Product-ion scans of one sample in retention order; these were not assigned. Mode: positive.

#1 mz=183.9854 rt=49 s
- DOMINANT (>50%): 141.9589, 159.9691, 177.9760
- MAJOR (15-50%): 148.9643, 155.0694, 128.8877, 153.0314, 160.9688, 113.9617, 125.9787, 97.9682, 180.1527, 163.0617
- MINOR (4-15%): 112.9538

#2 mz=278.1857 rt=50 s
- DOMINANT (>50%): 149.0225, 151.0019
- MAJOR (15-50%): 186.0406, 234.1319, 243.2066, 149.0394, 233.0503, 197.8826, 225.0657, 251.9740

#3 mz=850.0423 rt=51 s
- DOMINANT (>50%): 807.9814
- MAJOR (15-50%): 462.0058, 850.0477, 401.2416, 229.9261, 710.9894, 756.2229, 810.0151, 357.9428, 469.7419, 804.0853, 565.0688, 808.1095, 266.9261

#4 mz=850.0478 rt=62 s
- DOMINANT (>50%): 808.0024
- MAJOR (15-50%): 691.4865, 282.9072, 658.8487, 248.9164, 553.8268, 676.9736, 778.5864, 456.1367, 645.8862, 543.9395, 563.9690, 809.0513, 583.9610

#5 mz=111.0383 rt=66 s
- DOMINANT (>50%): 96.0132, 87.0017, 88.0245, 99.0105
- MAJOR (15-50%): 92.9214, 97.0244

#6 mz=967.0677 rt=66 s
- DOMINANT (>50%): 922.0064, 923.0264, 790.0036, 791.3232
- MAJOR (15-50%): 790.1494, 249.9429, 677.9814, 677.9434, 965.4931, 923.1796, 604.1107, 962.8326, 599.1518, 473.9606

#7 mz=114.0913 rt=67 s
- DOMINANT (>50%): 114.0947
- MAJOR (15-50%): 91.0226, 99.5292, 84.9593

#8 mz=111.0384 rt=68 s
- DOMINANT (>50%): 99.0142, 87.0034
- MAJOR (15-50%): 98.9687, 88.0226

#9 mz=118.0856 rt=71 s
- DOMINANT (>50%): 118.0874
- MINOR (4-15%): 100.9521

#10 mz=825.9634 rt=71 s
- DOMINANT (>50%): 825.9630, 822.0457
- MAJOR (15-50%): 720.7218, 581.9239, 605.5572, 339.8936, 175.0291, 246.9128, 377.9058, 531.9601, 245.9374, 336.9059, 582.9372, 583.9243

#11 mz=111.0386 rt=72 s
- DOMINANT (>50%): 99.0131, 97.0287
- MAJOR (15-50%): 111.0412, 88.0198, 105.0169, 79.0147, 108.0185, 96.0093, 87.0035

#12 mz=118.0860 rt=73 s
- DOMINANT (>50%): 118.0864
- MINOR (4-15%): 100.0772

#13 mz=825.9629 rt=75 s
- DOMINANT (>50%): 825.9643
- MAJOR (15-50%): 525.9438, 581.9399, 449.9040, 134.0179, 296.9670, 600.8073, 579.9227, 320.9181, 822.0423, 469.9314, 263.9076, 582.0262, 694.9404

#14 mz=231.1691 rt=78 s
- DOMINANT (>50%): 231.1696, 86.0945
- MAJOR (15-50%): 142.0444, 139.1498, 167.1075, 212.1638, 162.9780, 172.9317, 213.9106
- MINOR (4-15%): 214.2509
- TRACE (<4%): 134.9862, 185.9404, 216.1961

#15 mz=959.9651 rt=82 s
- DOMINANT (>50%): 959.9643
- MAJOR (15-50%): 249.0573, 848.5502, 958.0001, 519.0051, 524.9503, 958.0173, 913.9609, 625.7902, 938.3775, 425.9319, 902.0107, 958.1437, 677.9714

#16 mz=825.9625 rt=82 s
- DOMINANT (>50%): 825.9744
- MAJOR (15-50%): 693.9343, 263.8946, 336.8842, 254.9678, 261.9059, 255.9243, 511.2403, 711.9487, 242.9804, 358.8608, 469.9139, 80.9455, 491.0067

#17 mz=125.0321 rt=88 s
- DOMINANT (>50%): 106.9469, 107.9691

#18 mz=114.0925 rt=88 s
- DOMINANT (>50%): 97.0303, 95.0510

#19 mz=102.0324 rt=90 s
- DOMINANT (>50%): 97.0283, 99.5358
- MAJOR (15-50%): 88.5250, 88.0245, 90.5244

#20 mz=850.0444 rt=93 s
- DOMINANT (>50%): 808.0021
- MAJOR (15-50%): 250.9118, 228.9444, 563.9587, 643.0043, 459.0110, 317.9408, 850.0458, 364.8661, 246.9943, 583.9703, 675.9547, 676.7250, 772.0156

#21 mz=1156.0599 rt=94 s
- DOMINANT (>50%): 235.0584
- MAJOR (15-50%): 644.6789, 577.2546, 175.0372, 303.0753, 107.0703, 192.9474, 944.0071, 1039.8912, 236.0706, 736.1260, 784.7997, 873.7924, 1033.8740

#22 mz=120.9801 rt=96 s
- DOMINANT (>50%): 88.0226, 102.9708, 84.9592
- MAJOR (15-50%): 102.0296, 102.0456

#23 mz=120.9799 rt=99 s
- DOMINANT (>50%): 120.9762, 111.0394, 88.0207
- MAJOR (15-50%): 90.8974

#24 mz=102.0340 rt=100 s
- DOMINANT (>50%): 88.0235, 79.0166, 84.9556

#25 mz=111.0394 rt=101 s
- DOMINANT (>50%): 99.0129, 100.0315, 87.0035, 77.9968, 97.0296, 111.0407
- MAJOR (15-50%): 79.0237, 93.0460, 96.0103

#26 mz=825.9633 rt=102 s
- DOMINANT (>50%): 825.9669
- MAJOR (15-50%): 335.8963, 694.9456, 449.9166, 364.8926, 601.9335, 574.4496, 246.9258, 594.1407, 420.9946, 297.9510, 695.9417, 261.9028, 365.1053

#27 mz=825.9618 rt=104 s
- DOMINANT (>50%): 825.9678
- MAJOR (15-50%): 310.2077, 560.8940, 581.9396, 582.9232, 266.8947, 250.8802, 287.9041, 809.1604, 397.8955, 693.9290, 694.9622, 337.8975, 394.7809

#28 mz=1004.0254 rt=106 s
- DOMINANT (>50%): 943.9924, 849.5175, 573.9777
- MAJOR (15-50%): 797.1155, 738.8571, 962.8444, 604.9705, 411.9517, 945.0178, 922.0015, 945.9967, 963.6403, 402.0859, 700.8270

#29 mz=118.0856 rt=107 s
- DOMINANT (>50%): 118.0848
- MAJOR (15-50%): 113.9574

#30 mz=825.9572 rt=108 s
- DOMINANT (>50%): 825.9660
- MAJOR (15-50%): 624.3539, 467.9424, 426.1576, 822.0425, 565.9714, 580.9474, 247.8822, 252.9311, 299.9203, 727.4247, 292.9349, 272.9354, 451.9131

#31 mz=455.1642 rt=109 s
- DOMINANT (>50%): 437.1416, 326.1076
- MAJOR (15-50%): 147.0536, 309.1513, 177.0348, 397.0356, 325.1204, 268.0932, 206.0923, 118.0295, 334.1242, 325.1072, 116.0680, 325.0987

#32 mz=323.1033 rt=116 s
- DOMINANT (>50%): 277.0880, 225.1223, 251.0790
- MAJOR (15-50%): 207.0483, 207.0695, 277.1453, 276.1204, 279.7127, 252.0781, 120.0748, 321.1637, 223.0422, 219.1670, 278.0942

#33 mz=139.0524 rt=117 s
- DOMINANT (>50%): 102.9696, 120.9797
- MAJOR (15-50%): 139.0509, 116.9627, 108.0949, 110.1445

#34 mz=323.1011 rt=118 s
- DOMINANT (>50%): 277.0988, 323.1031, 233.1442
- MAJOR (15-50%): 234.0648, 115.0742, 251.0825, 215.1711, 156.0337, 217.0472, 278.0991, 233.0683, 265.1068, 117.0918, 313.6624

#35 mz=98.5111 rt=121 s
- DOMINANT (>50%): 98.5104

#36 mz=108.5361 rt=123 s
- DOMINANT (>50%): 98.5107
- MAJOR (15-50%): 97.5244, 96.0108, 77.5007, 90.5263

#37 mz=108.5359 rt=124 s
- DOMINANT (>50%): 98.5117, 87.0035
- MAJOR (15-50%): 95.0083, 97.5126, 96.3617

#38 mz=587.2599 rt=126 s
- DOMINANT (>50%): 313.1116
- MAJOR (15-50%): 201.0505, 587.2527, 355.1051, 450.7098, 297.1486, 268.0945, 450.2035, 329.1070, 247.0193, 250.0592, 286.1016, 309.1200, 257.1535

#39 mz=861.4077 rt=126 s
- DOMINANT (>50%): 587.2542
- MAJOR (15-50%): 501.1817, 201.0545, 588.2653, 329.1159, 450.1922, 502.1894, 313.1129, 415.1066
- MINOR (4-15%): 275.1964, 327.1330, 585.9031, 447.7141, 314.0912

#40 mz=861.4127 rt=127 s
- DOMINANT (>50%): 587.2605
- MAJOR (15-50%): 183.0418, 329.1099, 501.1833, 588.2617, 313.1156, 502.1958
- MINOR (4-15%): 201.0535, 286.1071, 268.0934, 589.2554, 371.1264, 591.2558, 224.0798

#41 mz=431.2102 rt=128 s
- DOMINANT (>50%): 257.1502, 201.0538, 275.1620, 111.0800, 269.0807, 130.0479, 329.1116
- MAJOR (15-50%): 129.0675, 373.1087, 147.0763, 259.1498, 183.0458, 203.0336, 166.0453

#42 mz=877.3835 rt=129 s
- DOMINANT (>50%): 603.2363
- MAJOR (15-50%): 199.0169, 297.1370, 602.2250, 257.1490, 259.0346, 431.0822, 284.0719, 217.0259, 601.2345, 473.1717, 518.1526, 606.2278, 277.0397

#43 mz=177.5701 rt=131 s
- DOMINANT (>50%): 166.0621, 159.9658
- MAJOR (15-50%): 124.9995, 141.9567, 128.9644, 175.0714, 142.0964, 117.9323, 96.9676, 113.9638, 161.0549, 102.9453, 141.8619

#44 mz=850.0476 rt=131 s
- DOMINANT (>50%): 807.9913
- MAJOR (15-50%): 297.1332, 808.1058, 808.9985, 301.1438, 258.9513, 692.7149, 299.1531, 615.2676, 359.9486, 613.1786, 299.9238, 319.9288, 410.9882

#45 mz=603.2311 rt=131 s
- DOMINANT (>50%): 603.2363, 217.0357, 231.0094, 395.0892, 241.1371, 196.1248, 297.1314, 285.1617
- MAJOR (15-50%): 228.1330, 428.0147, 332.1800, 402.2536, 314.1769, 317.1897

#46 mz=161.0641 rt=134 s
- DOMINANT (>50%): 161.0633
- MAJOR (15-50%): 139.0487, 136.0531, 127.0504, 131.9776, 148.0583, 106.0749
- MINOR (4-15%): 97.9685, 86.0936, 90.9543, 125.9838, 141.9543, 143.9984, 126.0374

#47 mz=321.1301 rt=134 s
- DOMINANT (>50%): 305.2422, 139.1146, 215.1159, 304.2878, 247.8229, 233.0473, 305.1102, 234.0134, 319.1335, 319.2216, 260.1139, 303.9966
- MAJOR (15-50%): 258.2513, 283.1512

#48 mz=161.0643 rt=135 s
- DOMINANT (>50%): 161.0614, 84.9606, 135.0508, 97.9720, 143.0696, 126.0418, 143.9627, 116.0723, 92.0591, 104.0272, 131.9684, 143.9960, 148.9618

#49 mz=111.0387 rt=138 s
- DOMINANT (>50%): 99.0141
- MAJOR (15-50%): 87.0035, 105.0149, 88.0244, 108.0144, 96.0091
- MINOR (4-15%): 78.8947, 97.0243, 99.9659

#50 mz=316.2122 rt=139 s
- DOMINANT (>50%): 316.2158, 145.8916, 149.0613
- MAJOR (15-50%): 299.1461, 187.1404, 201.1199, 116.0723, 127.0817, 123.1140, 198.0867, 102.0959, 225.2148, 119.0836, 150.0677

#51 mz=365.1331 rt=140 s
- DOMINANT (>50%): 167.0696, 365.1357, 294.3352
- MAJOR (15-50%): 191.0908, 277.0960, 185.0824, 154.0562, 250.0059, 269.0838, 271.0800, 321.1320, 155.0769, 303.1239, 328.8151

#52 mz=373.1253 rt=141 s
- DOMINANT (>50%): 373.1271, 240.1658, 312.1754
- MAJOR (15-50%): 155.0101, 215.0344, 294.1340, 142.0870, 240.1258, 234.0530, 201.0863, 226.9516, 219.0907, 185.0822, 313.1631

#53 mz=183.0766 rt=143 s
- DOMINANT (>50%): 183.0764
- MAJOR (15-50%): 161.0672
- MINOR (4-15%): 139.0540, 148.0631, 117.0403, 159.9709, 165.0886, 97.9708, 141.9605, 177.9767, 112.9707, 152.0567, 162.0656, 113.9596

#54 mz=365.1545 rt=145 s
- DOMINANT (>50%): 365.1563
- MAJOR (15-50%): 124.1210, 319.1223, 151.0900, 110.0717, 234.1230, 269.0381, 207.8972, 348.1569, 301.0163, 339.2164, 337.1984, 101.0581, 289.1774

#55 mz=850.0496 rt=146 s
- DOMINANT (>50%): 808.0031, 543.9534, 850.0425
- MAJOR (15-50%): 323.1658, 451.9559, 544.9646, 675.9758, 501.1777, 305.9513, 247.9295, 302.9233, 597.1686, 806.9971, 185.9487

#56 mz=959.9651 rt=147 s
- DOMINANT (>50%): 959.9642
- MAJOR (15-50%): 484.1727, 956.0661, 398.0348, 837.8893, 449.9296, 338.1007, 523.2124, 957.9870, 822.9949, 441.4856, 782.2960, 659.9717, 875.8978

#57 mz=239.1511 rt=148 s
- DOMINANT (>50%): 239.1534, 114.0679, 155.9297
- MAJOR (15-50%): 165.1117

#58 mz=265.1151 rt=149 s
- DOMINANT (>50%): 231.1394, 163.0973, 190.1575, 187.0807, 247.1349

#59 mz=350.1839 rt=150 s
- DOMINANT (>50%): 247.2412, 350.1884, 303.1203, 187.9027, 339.8866, 173.1382
- MAJOR (15-50%): 172.1353, 285.1182, 226.9545, 234.1959, 303.1688, 170.9194, 263.1590, 327.9648

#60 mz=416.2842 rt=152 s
- DOMINANT (>50%): 371.2329, 416.2822, 357.7584
- MAJOR (15-50%): 352.9356, 133.0875, 414.2388, 361.1278, 371.2770, 204.9212, 167.0381, 399.1696, 283.1687, 177.1131, 165.0503

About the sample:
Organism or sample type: Homo sapiens
Acquired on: maXis
Clinical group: healthy
Treatment: personal products resumed
Time: week 9
Material: skin swab, Armpit
Method: C18 positive ESI, maXis Q-TOF
Dataset: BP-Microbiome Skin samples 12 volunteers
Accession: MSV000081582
